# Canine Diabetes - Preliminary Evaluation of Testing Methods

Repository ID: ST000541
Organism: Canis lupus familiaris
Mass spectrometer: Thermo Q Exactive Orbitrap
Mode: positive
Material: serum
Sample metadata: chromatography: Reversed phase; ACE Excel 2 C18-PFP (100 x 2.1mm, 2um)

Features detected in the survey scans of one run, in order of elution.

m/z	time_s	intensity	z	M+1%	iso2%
245.2942	897	2.4e5	-	-	-
84.0575	897	2.0e5	-	-	-
97.0760	898	4.4e5	-	-	-
81.0447	898	2.8e5	-	-	-
87.0552	898	2.8e5	-	-	-
510.3905	898	2.7e5	-	-	-
71.0853	898	3.3e5	-	-	-
111.0385	898	6.1e5	-	-	-
241.8894	898	1.8e5	-	-	-
71.0853	898	3.4e5	-	-	-
120.0253	899	9.5e5	-	-	-
121.0230	899	4.3e5	-	-	-
242.6781	899	1.9e5	-	-	-
81.5203	899	2.9e5	-	-	-
81.0447	900	3.2e5	-	-	-
108.5176	900	2.1e5	-	-	-
759.5711	900	7.8e5	-	-	-
81.5203	900	2.9e5	-	-	-
102.5354	901	2.5e5	-	-	-
71.0853	901	1.8e5	-	-	-
91.0083	902	3.1e5	-	-	-
199.1685	902	4.7e5	1	12	-
111.1165	902	2.5e5	-	-	-
172.1330	902	2.0e5	-	-	-
92.5031	902	2.4e5	-	-	-
81.5204	903	3.0e5	-	-	-
89.5066	903	5.7e5	-	-	-
81.5203	903	3.0e5	-	-	-
70.9909	903	1.8e5	-	-	-
92.5031	904	2.8e5	-	-	-
81.0447	905	3.3e5	-	-	-
299.2567	905	2.1e5	1	16	-
89.0081	906	4.7e5	-	-	-
110.9891	906	2.7e5	-	-	-
87.0916	906	1.9e5	-	-	-
91.0083	906	3.1e5	-	-	-
70.9910	906	1.7e5	-	-	-
371.1818	907	2.5e5	1	20	-
81.5204	907	2.7e5	-	-	-
355.2821	907	3.8e5	1	24	-
